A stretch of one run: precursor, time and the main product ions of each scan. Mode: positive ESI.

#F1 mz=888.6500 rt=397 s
- top (>70%): 888.6536
- high (30-70%): 104.0757, 510.3894
- mid (10-30%): 184.0521, 339.1915, 482.3558, 644.0057, 870.6434
- low (<10%): 572.3461, 871.6639

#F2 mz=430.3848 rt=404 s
- top (>70%): 311.2835
- mid (10-30%): 312.2873, 430.3800

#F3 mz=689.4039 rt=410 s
- top (>70%): 371.1754
- high (30-70%): 339.1833, 355.1803, 356.1851, 373.1890
- mid (10-30%): 161.0348, 302.1360, 357.1931, 372.1788, 689.4061

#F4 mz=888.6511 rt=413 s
- top (>70%): 888.6505
- high (30-70%): 104.0758
- mid (10-30%): 184.0534, 482.3539, 510.3969
- low (<10%): 340.1943, 483.3633, 492.3802, 587.5395, 870.6495

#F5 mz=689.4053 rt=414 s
- top (>70%): 371.1748
- high (30-70%): 302.1373, 373.1870
- mid (10-30%): 164.0211, 339.1839, 355.1781, 356.1842, 357.1937, 372.1799, 687.3959

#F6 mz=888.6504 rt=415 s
- top (>70%): 888.6472
- high (30-70%): 104.0772, 510.3881
- mid (10-30%): 184.0512, 482.3592, 511.3838
- low (<10%): 105.0822, 124.9715, 572.3512, 871.6318

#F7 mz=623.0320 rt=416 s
- top (>70%): 540.0049, 623.0314
- high (30-70%): 477.9851
- mid (10-30%): 331.9433, 393.9641, 413.9719, 415.9662, 455.9823, 475.9896, 558.0146

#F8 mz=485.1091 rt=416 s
- top (>70%): 485.1099
- low (<10%): 80.9132, 179.0260, 194.9144, 220.9153, 223.0761, 483.2570

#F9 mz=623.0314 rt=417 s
- top (>70%): 540.0044, 623.0323
- high (30-70%): 477.9864
- mid (10-30%): 331.9423, 393.9637, 413.9704, 415.9670, 455.9826, 475.9895, 558.0163

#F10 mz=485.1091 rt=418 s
- top (>70%): 485.1086
- low (<10%): 246.0578, 253.1236, 336.1747, 482.2406

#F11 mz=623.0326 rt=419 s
- top (>70%): 540.0051, 623.0325
- high (30-70%): 477.9862
- mid (10-30%): 331.9442, 393.9641, 413.9712, 415.9665, 455.9824, 475.9901, 558.0156

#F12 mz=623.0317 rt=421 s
- top (>70%): 540.0042, 623.0318
- high (30-70%): 477.9857
- mid (10-30%): 331.9433, 393.9635, 413.9708, 415.9654, 455.9824, 475.9900, 558.0153

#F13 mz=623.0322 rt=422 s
- top (>70%): 540.0037, 623.0319
- high (30-70%): 477.9854
- mid (10-30%): 393.9645, 413.9707, 415.9670, 455.9835, 475.9892, 541.0061, 558.0157

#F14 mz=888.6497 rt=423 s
- top (>70%): 888.6481
- high (30-70%): 104.0759
- mid (10-30%): 184.0538, 482.3599, 483.3638, 510.3903
- low (<10%): 511.3934, 572.3484, 870.6435, 871.6448

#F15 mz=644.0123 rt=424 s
- top (>70%): 641.3829
- high (30-70%): 642.3853
- mid (10-30%): 327.2134, 341.1980, 644.0132
- low (<10%): 177.0667, 262.9094, 304.9045, 325.2010, 372.8886

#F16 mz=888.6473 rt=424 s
- top (>70%): 888.6522
- high (30-70%): 104.0758
- mid (10-30%): 184.0507, 482.3582, 510.3919, 511.3941, 870.6328
- low (<10%): 226.9307, 483.3606, 572.3373

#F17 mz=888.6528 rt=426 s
- top (>70%): 888.6516
- high (30-70%): 104.0763
- mid (10-30%): 184.0523, 482.3549, 510.3896, 870.6321
- low (<10%): 185.0558, 483.3583, 511.3877, 520.5123

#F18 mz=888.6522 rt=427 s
- top (>70%): 888.6482
- high (30-70%): 104.0762, 510.3910
- mid (10-30%): 184.0531, 482.3542
- low (<10%): 124.9712, 483.3644, 511.3940, 520.5024, 870.6329

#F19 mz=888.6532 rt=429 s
- top (>70%): 888.6520
- high (30-70%): 104.0761
- mid (10-30%): 184.0514, 482.3578, 510.3910
- low (<10%): 483.3512, 511.3922, 870.6370, 871.6442, 886.6314

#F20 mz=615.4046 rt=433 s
- top (>70%): 177.0691
- high (30-70%): 205.1033, 315.1842
- mid (10-30%): 233.0992, 259.1174, 297.1724
- low (<10%): 107.0571, 206.1060, 223.1312, 316.1844

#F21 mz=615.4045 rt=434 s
- top (>70%): 177.0698
- high (30-70%): 205.1033, 315.1833
- mid (10-30%): 163.0522, 178.0737, 217.1044, 223.1295, 233.1001, 297.1725, 316.1874

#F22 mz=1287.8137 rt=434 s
- top (>70%): 339.1836, 340.1906
- mid (10-30%): 341.1949, 655.3965, 656.4036

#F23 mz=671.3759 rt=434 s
- top (>70%): 356.1666
- mid (10-30%): 355.1656, 355.2147, 357.1718, 669.3845
- low (<10%): 136.9778, 262.9090, 317.2029, 339.1865, 358.1659

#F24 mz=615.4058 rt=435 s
- top (>70%): 177.0695
- high (30-70%): 205.1031, 315.1850
- mid (10-30%): 163.0538, 189.0713, 233.0993, 235.1175, 297.1716, 316.1869
- low (<10%): 217.0999

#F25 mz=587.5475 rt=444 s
- top (>70%): 587.5507
- low (<10%): 175.0124, 197.0570, 249.1328, 271.1038, 306.9249, 558.0173

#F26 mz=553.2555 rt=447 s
- top (>70%): 553.2565
- mid (10-30%): 550.6275
- low (<10%): 90.9450, 120.9584, 123.0131, 249.0931, 351.1706, 419.1790, 551.3423, 551.6344

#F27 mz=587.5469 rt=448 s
- top (>70%): 587.5510
- low (<10%): 90.9439, 168.9109, 558.0056

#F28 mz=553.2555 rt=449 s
- top (>70%): 553.2524
- mid (10-30%): 550.6245, 551.6307
- low (<10%): 80.9121, 123.0169, 139.0484, 226.9286, 372.8737, 419.1760, 551.3442

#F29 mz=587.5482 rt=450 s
- top (>70%): 587.5472
- low (<10%): 90.9431, 197.0641, 271.1029, 283.2497, 288.0180, 352.9199, 558.0076, 585.2922

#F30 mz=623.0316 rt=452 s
- top (>70%): 540.0042, 623.0318
- mid (10-30%): 393.9642, 413.9702, 455.9826, 475.9890, 477.9849, 558.0153
- low (<10%): 415.9675, 541.0082

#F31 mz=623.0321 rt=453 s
- top (>70%): 540.0038, 623.0325
- mid (10-30%): 331.9437, 393.9629, 415.9662, 455.9834, 475.9912, 477.9858, 558.0152
- low (<10%): 413.9703

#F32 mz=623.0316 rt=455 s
- top (>70%): 540.0038, 623.0318
- mid (10-30%): 331.9436, 393.9636, 413.9705, 415.9682, 455.9828, 475.9898, 477.9858, 558.0158

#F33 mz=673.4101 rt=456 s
- top (>70%): 673.4088
- mid (10-30%): 339.1807, 355.1829, 356.1833, 658.3879
- low (<10%): 355.2172, 356.2271, 357.1963, 488.2548, 671.3821

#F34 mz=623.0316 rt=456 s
- top (>70%): 540.0035, 623.0316
- high (30-70%): 477.9846
- mid (10-30%): 393.9633, 415.9677, 455.9841, 475.9904, 558.0151
- low (<10%): 413.9702, 541.0064

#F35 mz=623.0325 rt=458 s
- top (>70%): 540.0049, 623.0320
- mid (10-30%): 393.9632, 455.9823, 475.9913, 477.9857, 558.0153
- low (<10%): 413.9698, 415.9665, 541.0071

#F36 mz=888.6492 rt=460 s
- top (>70%): 888.6508
- high (30-70%): 104.0762
- mid (10-30%): 184.0526, 482.3529, 483.3580, 510.3929, 511.3959, 520.5083, 870.6373
- low (<10%): 572.3477

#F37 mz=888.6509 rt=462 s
- top (>70%): 888.6490
- mid (10-30%): 104.0754, 184.0522, 482.3571, 510.3881, 511.3938
- low (<10%): 185.0542, 483.3564, 587.5443, 870.6410

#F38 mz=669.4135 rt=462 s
- top (>70%): 323.1878
- high (30-70%): 353.1997, 354.2063
- mid (10-30%): 186.0809, 324.1943, 339.1820, 355.1802, 355.2110, 356.1847
- low (<10%): 338.1727

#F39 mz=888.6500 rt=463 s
- top (>70%): 888.6523
- high (30-70%): 104.0765, 510.3879
- mid (10-30%): 184.0534, 482.3580, 870.6343
- low (<10%): 105.0795, 483.3591, 511.3882, 520.5031

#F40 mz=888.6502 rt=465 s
- top (>70%): 888.6514
- high (30-70%): 104.0766, 510.3918
- mid (10-30%): 184.0517, 482.3568, 511.3970, 870.6371
- low (<10%): 483.3578, 520.5115, 572.3459

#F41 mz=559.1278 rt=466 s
- top (>70%): 559.1287
- low (<10%): 129.0503, 181.0636, 200.9336, 209.0973, 262.9110, 276.9478, 283.2536, 306.8451, 331.1954

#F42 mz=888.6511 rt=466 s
- top (>70%): 888.6495
- high (30-70%): 104.0760, 482.3553, 510.3929
- mid (10-30%): 184.0529, 511.3919, 870.6422
- low (<10%): 483.3582, 520.5071, 871.6539

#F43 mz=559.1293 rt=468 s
- top (>70%): 559.1293
- low (<10%): 223.0455

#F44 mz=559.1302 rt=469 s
- top (>70%): 559.1305
- low (<10%): 158.9403, 209.0589, 242.8399, 279.0969, 283.1193

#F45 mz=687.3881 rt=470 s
- top (>70%): 356.1872, 687.3884
- high (30-70%): 355.1785, 357.1929
- mid (10-30%): 193.1007, 339.1479, 353.1637, 354.1702
- low (<10%): 340.1541, 672.3613

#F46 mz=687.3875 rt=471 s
- top (>70%): 356.1859, 687.3871
- high (30-70%): 357.1910
- mid (10-30%): 193.1001, 339.1466, 353.1628, 354.1715, 355.1776
- low (<10%): 257.0640, 358.1932

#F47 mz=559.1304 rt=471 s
- top (>70%): 559.1276
- low (<10%): 128.9266, 184.8697, 396.0378, 459.9774, 557.2810

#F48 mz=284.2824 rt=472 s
- top (>70%): 284.2811
- mid (10-30%): 88.0416
- low (<10%): 123.0898, 135.0555, 139.0853, 149.0668, 156.8655, 163.0858, 171.0932, 240.2505

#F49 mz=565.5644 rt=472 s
- top (>70%): 282.2657, 310.2990
- high (30-70%): 327.3260
- mid (10-30%): 281.2825, 299.2950, 309.3158, 311.2974
- low (<10%): 283.2676, 300.2952, 312.3096

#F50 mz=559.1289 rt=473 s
- top (>70%): 559.1288
- low (<10%): 158.9431, 163.0140, 184.8637, 226.9331

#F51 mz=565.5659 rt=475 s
- top (>70%): 282.2651, 310.2993
- mid (10-30%): 281.2829, 283.2686, 299.2954, 309.3103, 311.3010, 327.3268
- low (<10%): 300.2973, 328.3310

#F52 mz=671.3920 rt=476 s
- top (>70%): 323.1870
- high (30-70%): 311.1496, 339.1483, 339.1807, 354.1707, 355.1773
- mid (10-30%): 202.0428, 354.2090, 371.1750, 671.3998

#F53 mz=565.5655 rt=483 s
- top (>70%): 282.2645, 310.3008
- mid (10-30%): 281.2864, 283.2713, 299.2951, 309.3126, 311.3018, 327.3275
- low (<10%): 328.3325, 565.5652

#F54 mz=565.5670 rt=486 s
- top (>70%): 282.2658, 310.3004
- high (30-70%): 327.3264
- mid (10-30%): 281.2799, 283.2685, 299.2946, 309.3118, 311.3040
- low (<10%): 300.2961, 312.3199

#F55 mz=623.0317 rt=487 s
- top (>70%): 540.0038, 623.0314
- high (30-70%): 477.9849
- mid (10-30%): 393.9620, 413.9709, 415.9649, 455.9831, 475.9899, 558.0144
- low (<10%): 331.9434

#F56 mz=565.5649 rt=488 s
- top (>70%): 282.2670, 310.3011
- high (30-70%): 299.2935, 309.3146
- mid (10-30%): 281.2844, 283.2680, 311.3032, 327.3246, 565.5645
- low (<10%): 184.8684

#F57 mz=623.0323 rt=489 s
- top (>70%): 540.0040, 623.0317
- high (30-70%): 477.9858
- mid (10-30%): 393.9645, 413.9706, 455.9833, 475.9909, 558.0159
- low (<10%): 415.9680, 541.0080

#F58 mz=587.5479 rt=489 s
- top (>70%): 587.5493
- low (<10%): 182.8749, 184.8663, 193.0665, 249.0974, 307.1448, 346.7846, 365.1497, 497.2484, 558.0127

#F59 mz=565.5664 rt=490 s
- top (>70%): 282.2670, 310.3012
- high (30-70%): 299.2941, 311.3010
- mid (10-30%): 281.2805, 283.2702, 309.3141, 327.3254, 565.5621
- low (<10%): 284.2745

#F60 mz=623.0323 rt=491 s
- top (>70%): 540.0038, 623.0317
- high (30-70%): 477.9860
- mid (10-30%): 393.9633, 413.9710, 415.9659, 455.9839, 475.9883, 558.0143
- low (<10%): 331.9445

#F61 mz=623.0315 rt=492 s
- top (>70%): 540.0043, 623.0322
- high (30-70%): 477.9849
- mid (10-30%): 393.9637, 413.9694, 415.9655, 455.9836, 475.9918, 541.0070, 558.0158

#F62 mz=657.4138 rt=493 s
- top (>70%): 339.1843
- mid (10-30%): 340.1897, 341.1982, 357.1938
- low (<10%): 90.9444, 355.1811, 355.2203, 356.1815, 358.1991, 655.3958

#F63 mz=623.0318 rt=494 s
- top (>70%): 540.0042, 623.0319
- high (30-70%): 477.9856
- mid (10-30%): 393.9633, 413.9724, 415.9655, 455.9827, 475.9899, 558.0157
- low (<10%): 331.9447

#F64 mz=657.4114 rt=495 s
- top (>70%): 339.1842
- mid (10-30%): 340.1870, 341.1997, 357.1921
- low (<10%): 296.1975, 355.1816, 356.1890, 358.1969, 655.4063, 657.4141

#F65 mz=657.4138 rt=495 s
- top (>70%): 339.1839
- mid (10-30%): 340.1872, 341.1939, 357.1945
- low (<10%): 358.1968

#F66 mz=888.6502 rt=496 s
- top (>70%): 888.6477
- mid (10-30%): 104.0765, 184.0523, 482.3573, 510.3902
- low (<10%): 483.3568, 511.3922, 544.3146, 870.6361, 871.6405

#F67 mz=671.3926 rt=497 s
- top (>70%): 356.1869
- mid (10-30%): 193.0997, 357.1926, 671.3920
- low (<10%): 338.1750

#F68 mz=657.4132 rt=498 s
- top (>70%): 339.1832
- mid (10-30%): 340.1879, 341.1986, 357.1927
- low (<10%): 342.1997, 356.1845, 654.3888

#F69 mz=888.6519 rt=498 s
- top (>70%): 888.6516
- high (30-70%): 104.0759, 510.3858
- mid (10-30%): 184.0518, 482.3568, 572.3474, 870.6461
- low (<10%): 86.0611, 483.3571, 511.3932

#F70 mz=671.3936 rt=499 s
- top (>70%): 356.1872
- mid (10-30%): 193.1006, 357.1913, 671.3901
- low (<10%): 338.1766

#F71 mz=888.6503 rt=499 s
- top (>70%): 888.6496
- mid (10-30%): 104.0757, 184.0535, 482.3606, 510.3873, 870.6460
- low (<10%): 124.9718, 483.3629, 511.3965, 871.6430

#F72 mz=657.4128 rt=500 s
- top (>70%): 339.1829
- high (30-70%): 340.1859
- mid (10-30%): 184.8667, 341.1935, 356.1885, 357.1964, 655.4107
- low (<10%): 195.0763, 302.8183, 358.1968

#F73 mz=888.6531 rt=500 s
- top (>70%): 888.6514
- high (30-70%): 104.0770, 482.3548, 510.3864
- mid (10-30%): 184.0531, 511.3868, 870.6321
- low (<10%): 483.3576, 572.3478, 871.6570

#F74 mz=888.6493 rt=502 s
- top (>70%): 888.6523
- high (30-70%): 104.0761, 482.3560
- mid (10-30%): 184.0524, 483.3602, 510.3882
- low (<10%): 511.4000, 572.3535, 870.6397, 871.6364

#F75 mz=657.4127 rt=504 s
- top (>70%): 339.1833
- mid (10-30%): 340.1869, 357.1963
- low (<10%): 296.1997, 341.1947, 358.1976

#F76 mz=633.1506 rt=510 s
- top (>70%): 633.1497
- low (<10%): 109.0733, 150.1125, 162.8868, 184.8679, 204.0411, 284.8024, 346.7845, 356.1829, 631.4516

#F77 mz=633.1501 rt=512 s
- top (>70%): 633.1498
- low (<10%): 357.0571

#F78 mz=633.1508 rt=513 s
- top (>70%): 633.1501
- low (<10%): 107.9359, 184.8695, 200.9361, 227.0277, 284.7991, 292.1865, 376.1632, 616.9116, 631.4321

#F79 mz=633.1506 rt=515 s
- top (>70%): 633.1484
- low (<10%): 165.0704, 179.0444, 184.8655, 209.0545, 284.8065, 294.8510, 373.0310, 631.4094, 631.4867

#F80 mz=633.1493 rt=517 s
- top (>70%): 633.1495
- low (<10%): 123.0532, 184.8697, 185.8661, 226.9350, 294.8558, 315.1858, 327.2253, 333.1964, 631.4338

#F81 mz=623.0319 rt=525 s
- top (>70%): 540.0041, 623.0316
- mid (10-30%): 393.9648, 415.9650, 455.9827, 475.9893, 477.9856, 558.0152
- low (<10%): 413.9694, 541.0051

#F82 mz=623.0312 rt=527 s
- top (>70%): 540.0039, 623.0312
- high (30-70%): 477.9850
- mid (10-30%): 393.9633, 413.9713, 415.9638, 455.9831, 475.9896, 558.0139
- low (<10%): 331.9437

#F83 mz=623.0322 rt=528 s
- top (>70%): 540.0043, 623.0329
- high (30-70%): 477.9857
- mid (10-30%): 393.9638, 415.9662, 455.9833, 475.9910, 558.0173
- low (<10%): 413.9709, 541.0079

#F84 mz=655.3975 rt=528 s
- top (>70%): 655.3984
- mid (10-30%): 470.2389, 640.3742, 641.3761
- low (<10%): 471.2431, 485.2625, 642.3828, 653.3812

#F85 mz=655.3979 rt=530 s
- top (>70%): 655.3978
- high (30-70%): 640.3749
- mid (10-30%): 470.2392, 641.3789
- low (<10%): 387.1870, 471.2429, 485.2630, 486.2669, 642.3795

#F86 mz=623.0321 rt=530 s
- top (>70%): 540.0041, 623.0312
- high (30-70%): 477.9855
- mid (10-30%): 393.9638, 413.9692, 415.9654, 455.9826, 475.9904, 558.0155
- low (<10%): 541.0063

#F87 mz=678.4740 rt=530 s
- top (>70%): 333.1956
- high (30-70%): 165.0680, 301.1680
- mid (10-30%): 203.0883, 273.1359, 283.1573, 302.1704, 334.1998
- low (<10%): 166.0727, 273.1729

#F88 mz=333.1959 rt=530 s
- top (>70%): 165.0679
- high (30-70%): 203.0866
- mid (10-30%): 109.0715, 137.0711, 149.0703, 161.0741, 166.0728, 177.0694, 205.1014, 217.1065

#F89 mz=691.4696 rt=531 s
- top (>70%): 689.5188
- high (30-70%): 165.0684, 333.1956
- mid (10-30%): 301.1700
- low (<10%): 166.0706, 184.8671, 284.8023, 334.1999, 346.7823, 688.4861

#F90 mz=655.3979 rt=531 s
- top (>70%): 655.3971
- high (30-70%): 640.3753
- mid (10-30%): 470.2389, 641.3799
- low (<10%): 387.1871, 471.2437, 485.2606, 486.2650, 642.3813, 653.3822

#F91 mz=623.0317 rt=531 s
- top (>70%): 540.0044, 623.0314
- high (30-70%): 477.9850
- mid (10-30%): 331.9435, 393.9627, 413.9713, 455.9842, 475.9888, 558.0154
- low (<10%): 415.9683

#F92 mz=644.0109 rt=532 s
- top (>70%): 184.8693, 644.0089
- high (30-70%): 262.2401, 280.2578, 284.7977, 500.4762, 501.4868, 502.4981, 518.4926, 520.5078

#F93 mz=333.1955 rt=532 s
- top (>70%): 165.0682
- high (30-70%): 203.0888
- mid (10-30%): 149.0699, 189.0708
- low (<10%): 137.0715, 145.0770, 161.0715, 171.0924, 205.0961, 218.8505

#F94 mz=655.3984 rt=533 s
- top (>70%): 655.3969
- mid (10-30%): 470.2385, 640.3745, 641.3765
- low (<10%): 387.1858, 471.2423, 472.2445, 485.2611, 486.2660, 642.3784

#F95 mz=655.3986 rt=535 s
- top (>70%): 655.3996
- mid (10-30%): 470.2407, 640.3741
- low (<10%): 184.8687, 356.1896, 471.2409, 485.2642, 641.3771, 642.3804, 653.3795

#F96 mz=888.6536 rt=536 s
- top (>70%): 104.0767, 888.6490
- high (30-70%): 184.0545, 482.3563, 510.3868
- mid (10-30%): 701.6045
- low (<10%): 184.8642, 350.7960, 483.3591, 511.3965

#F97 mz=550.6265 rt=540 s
- top (>70%): 550.6268
- low (<10%): 80.9124, 90.9459, 162.8856, 184.8698, 296.3143, 298.3348, 307.1468, 389.2211, 547.4318

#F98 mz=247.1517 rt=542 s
- top (>70%): 124.0588
- mid (10-30%): 148.0633, 165.0900
- low (<10%): 83.0266, 97.9591, 107.0286, 129.0450, 135.9430, 184.8681

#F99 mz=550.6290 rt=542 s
- top (>70%): 550.6275
- low (<10%): 184.8667, 195.0798, 197.0605, 218.0592, 263.1143, 282.7998, 284.8023, 298.3362, 307.1404

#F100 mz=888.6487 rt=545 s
- top (>70%): 888.6501
- high (30-70%): 104.0770, 482.3564, 510.3877
- mid (10-30%): 184.0520, 284.8009
- low (<10%): 86.0630, 342.7583, 702.6172, 870.6359

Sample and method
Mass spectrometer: maXis
This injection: run type: standard; method: C18 reverse phase, ESI positive, maXis; extract: dichloromethane-methanol (1:1)
Dataset: Sarcophyton coral samples from Palau
Accession: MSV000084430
